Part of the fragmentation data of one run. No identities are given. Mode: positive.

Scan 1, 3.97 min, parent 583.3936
intense [above 30% of base peak] at m/z 583.393.
faint [below 10%] at m/z 311.297 / 368.352 / 369.356 / 394.375 / 580.377 / 580.880 / 581.335.

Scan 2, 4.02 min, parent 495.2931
intense [above 30% of base peak] at m/z 493.277 / 495.293.
moderate [10-30%] at m/z 185.079 / 381.157 / 433.257 / 435.270.
faint [below 10%] at m/z 139.075 / 167.070 / 183.076 / 207.068 / 225.084 / 241.143 / 320.125 / 321.135 / 323.145 / 339.330 / 379.204 / 383.165 / 396.379 / 397.390 / 434.265 / 436.272.

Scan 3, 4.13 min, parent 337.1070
intense [above 30% of base peak] at m/z 224.132.
moderate [10-30%] at m/z 225.133.
faint [below 10%] at m/z 152.108 / 195.091.

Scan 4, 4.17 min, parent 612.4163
intense [above 30% of base peak] at m/z 612.413.
faint [below 10%] at m/z 212.118 / 472.267 / 609.359 / 610.385.

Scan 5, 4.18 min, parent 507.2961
intense [above 30% of base peak] at m/z 507.293.
moderate [10-30%] at m/z 179.072 / 197.082 / 395.169 / 447.270 / 504.332.
faint [below 10%] at m/z 151.077 / 180.070 / 198.082 / 215.092 / 239.092 / 253.144 / 277.148 / 292.161 / 335.150 / 392.206 / 393.205 / 396.167 / 445.317 / 448.277 / 449.275 / 505.334.

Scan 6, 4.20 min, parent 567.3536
intense [above 30% of base peak] at m/z 567.350.
moderate [10-30%] at m/z 150.129 / 234.155 / 280.158 / 564.365 / 565.421.
faint [below 10%] at m/z 202.047 / 262.143 / 277.117 / 281.156 / 360.834 / 365.033.

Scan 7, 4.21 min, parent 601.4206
intense [above 30% of base peak] at m/z 315.099 / 421.256 / 499.240 / 527.240 / 543.378 / 545.241.
moderate [10-30%] at m/z 259.039 / 279.088 / 297.101 / 316.099 / 389.245 / 422.257 / 447.296 / 471.173 / 501.252 / 505.341 / 528.226 / 546.248 / 571.412 / 572.419 / 598.421 / 599.403.

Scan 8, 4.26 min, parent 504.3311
intense [above 30% of base peak] at m/z 502.313 / 504.330.
moderate [10-30%] at m/z 390.192 / 444.309.
faint [below 10%] at m/z 190.128 / 197.086 / 218.120 / 236.129 / 249.117 / 254.144 / 305.180 / 330.174 / 332.184 / 333.191 / 388.246 / 391.184 / 392.208 / 442.289 / 445.313 / 446.303 / 447.274 / 501.373.

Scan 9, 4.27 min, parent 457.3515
intense [above 30% of base peak] at m/z 457.349.
faint [below 10%] at m/z 253.096.

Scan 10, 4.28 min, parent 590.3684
intense [above 30% of base peak] at m/z 530.343 / 590.368.
moderate [10-30%] at m/z 244.134 / 280.160 / 418.218 / 531.347 / 588.350.
faint [below 10%] at m/z 189.135 / 216.140 / 234.150 / 235.138 / 262.145 / 278.147 / 281.156 / 354.225 / 358.196 / 419.235 / 470.328 / 471.333 / 474.286 / 504.329 / 528.320.

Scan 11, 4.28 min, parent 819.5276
intense [above 30% of base peak] at m/z 421.258 / 422.259.
moderate [10-30%] at m/z 171.067 / 392.198 / 418.292 / 423.271 / 444.303 / 504.329 / 505.337.
faint [below 10%] at m/z 150.126 / 184.072 / 301.175 / 306.178 / 309.132 / 361.253 / 424.906 / 445.311 / 502.360 / 506.329 / 507.305 / 567.348 / 819.532.

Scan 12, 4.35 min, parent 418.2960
intense [above 30% of base peak] at m/z 418.297.
moderate [10-30%] at m/z 306.169 / 416.283.
faint [below 10%] at m/z 150.130 / 153.053 / 171.064 / 215.072 / 304.160 / 362.231 / 386.179.

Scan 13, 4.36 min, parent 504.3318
intense [above 30% of base peak] at m/z 444.311 / 504.332.
moderate [10-30%] at m/z 329.179 / 332.184 / 392.208 / 442.298 / 445.325 / 502.317.
faint [below 10%] at m/z 208.131 / 246.151 / 252.134 / 262.151 / 303.157 / 304.170 / 330.169 / 336.214 / 360.237 / 385.224 / 388.245 / 390.184 / 393.231 / 501.359.

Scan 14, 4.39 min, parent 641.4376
intense [above 30% of base peak] at m/z 641.435.
faint [below 10%] at m/z 376.087 / 403.250 / 449.238 / 606.925 / 608.230 / 612.345 / 637.417 / 638.091 / 638.918 / 639.224 / 639.424.

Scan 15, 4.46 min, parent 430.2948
intense [above 30% of base peak] at m/z 430.292.
moderate [10-30%] at m/z 318.170.
faint [below 10%] at m/z 319.174 / 320.195 / 374.234 / 375.237 / 427.336 / 428.236 / 428.349.

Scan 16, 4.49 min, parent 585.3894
intense [above 30% of base peak] at m/z 421.254 / 422.255 / 585.381.
moderate [10-30%] at m/z 317.184 / 361.236 / 516.327.
faint [below 10%] at m/z 153.051 / 171.066 / 227.135 / 248.125 / 289.193 / 318.184 / 329.173 / 330.143 / 388.249 / 413.240 / 415.117 / 423.251 / 517.341 / 525.367 / 528.324 / 583.382.

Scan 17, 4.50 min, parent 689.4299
intense [above 30% of base peak] at m/z 254.158 / 272.172 / 300.163 / 318.171 / 336.181 / 456.241 / 508.339 / 516.258 / 568.353 / 569.380 / 607.420 / 628.383 / 629.403 / 630.413.
moderate [10-30%] at m/z 255.154 / 283.148 / 319.177 / 379.223 / 435.279 / 576.272 / 632.334 / 687.432.

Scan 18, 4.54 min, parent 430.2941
intense [above 30% of base peak] at m/z 318.168 / 430.293.
faint [below 10%] at m/z 259.149 / 319.168 / 323.283 / 331.259 / 374.252 / 385.274 / 427.326 / 428.334.

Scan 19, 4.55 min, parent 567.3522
intense [above 30% of base peak] at m/z 567.348.
moderate [10-30%] at m/z 489.318.
faint [below 10%] at m/z 180.099 / 195.095 / 227.080 / 263.136 / 278.169 / 279.169 / 308.140 / 317.254 / 324.074 / 329.183 / 344.112 / 393.217 / 399.166 / 452.247 / 456.239 / 497.271 / 501.299 / 556.258 / 564.380 / 565.403.

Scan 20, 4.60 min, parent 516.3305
intense [above 30% of base peak] at m/z 251.056 / 307.109 / 308.109 / 363.175 / 364.171 / 404.206 / 456.309 / 516.335.
moderate [10-30%] at m/z 155.063 / 248.128 / 249.121 / 267.211 / 344.181 / 345.180 / 401.284 / 419.238 / 420.239 / 457.298 / 511.334 / 513.353 / 514.375.
faint [below 10%] at m/z 405.214.

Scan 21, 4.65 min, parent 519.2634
intense [above 30% of base peak] at m/z 519.263.
faint [below 10%] at m/z 248.133 / 251.048 / 266.139 / 267.135 / 307.108 / 308.114 / 313.283 / 344.181 / 345.150 / 363.180 / 364.176 / 405.231 / 419.245 / 456.321 / 475.322 / 477.308 / 515.398 / 516.332 / 517.361.

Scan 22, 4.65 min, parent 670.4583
intense [above 30% of base peak] at m/z 670.457.
faint [below 10%] at m/z 150.130 / 215.156 / 323.194 / 375.227 / 388.240 / 415.236 / 483.363 / 495.275 / 519.259 / 520.282 / 545.335 / 603.377 / 608.392 / 615.369 / 651.486 / 666.375 / 666.608 / 667.440 / 668.446 / 668.745.

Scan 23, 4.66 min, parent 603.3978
intense [above 30% of base peak] at m/z 325.217 / 521.394 / 543.380 / 544.392 / 603.400.
moderate [10-30%] at m/z 150.134 / 269.148 / 335.272 / 353.205 / 409.268 / 431.255 / 432.259 / 437.339 / 438.337 / 522.403 / 536.315.
faint [below 10%] at m/z 224.147 / 225.163 / 250.137 / 421.292 / 545.336 / 601.457.

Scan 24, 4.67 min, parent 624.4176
intense [above 30% of base peak] at m/z 150.130 / 239.088 / 421.261 / 561.336 / 622.381.
moderate [10-30%] at m/z 193.088 / 256.127 / 257.100 / 261.089 / 280.148 / 298.162 / 311.291 / 340.362 / 353.154 / 385.812 / 422.268 / 437.188 / 489.311 / 562.360 / 563.363 / 566.314 / 621.388.

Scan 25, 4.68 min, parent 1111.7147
intense [above 30% of base peak] at m/z 567.352.
moderate [10-30%] at m/z 568.351 / 569.351.
faint [below 10%] at m/z 519.266 / 565.425.

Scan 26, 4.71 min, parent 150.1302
intense [above 30% of base peak] at m/z 135.106 / 150.129.
moderate [10-30%] at m/z 134.099.
faint [below 10%] at m/z 120.082 / 136.109.

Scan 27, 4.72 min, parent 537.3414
intense [above 30% of base peak] at m/z 535.329 / 537.342.
moderate [10-30%] at m/z 425.211 / 477.321 / 497.277 / 498.288.
faint [below 10%] at m/z 174.127 / 193.056 / 204.135 / 208.129 / 211.068 / 213.078 / 236.134 / 251.042 / 267.126 / 286.156 / 296.149 / 307.109 / 365.193 / 475.307 / 476.303 / 478.326.

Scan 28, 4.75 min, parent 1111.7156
intense [above 30% of base peak] at m/z 567.354 / 568.357.
moderate [10-30%] at m/z 569.352.
faint [below 10%] at m/z 353.183 / 535.327 / 558.395 / 565.429 / 570.354 / 644.405.

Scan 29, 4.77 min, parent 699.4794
intense [above 30% of base peak] at m/z 699.482.
faint [below 10%] at m/z 333.169 / 337.106 / 385.236 / 567.362 / 629.416 / 641.410 / 697.440.

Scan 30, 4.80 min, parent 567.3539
intense [above 30% of base peak] at m/z 567.355.
moderate [10-30%] at m/z 279.199 / 565.414.
faint [below 10%] at m/z 251.082 / 277.174 / 329.180 / 539.330.

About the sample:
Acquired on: micrOTOF-Q II
Run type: blank
Dataset: Tomato Plant 3D Swabs with controls
Keywords: plants, microbiome, soil
Repository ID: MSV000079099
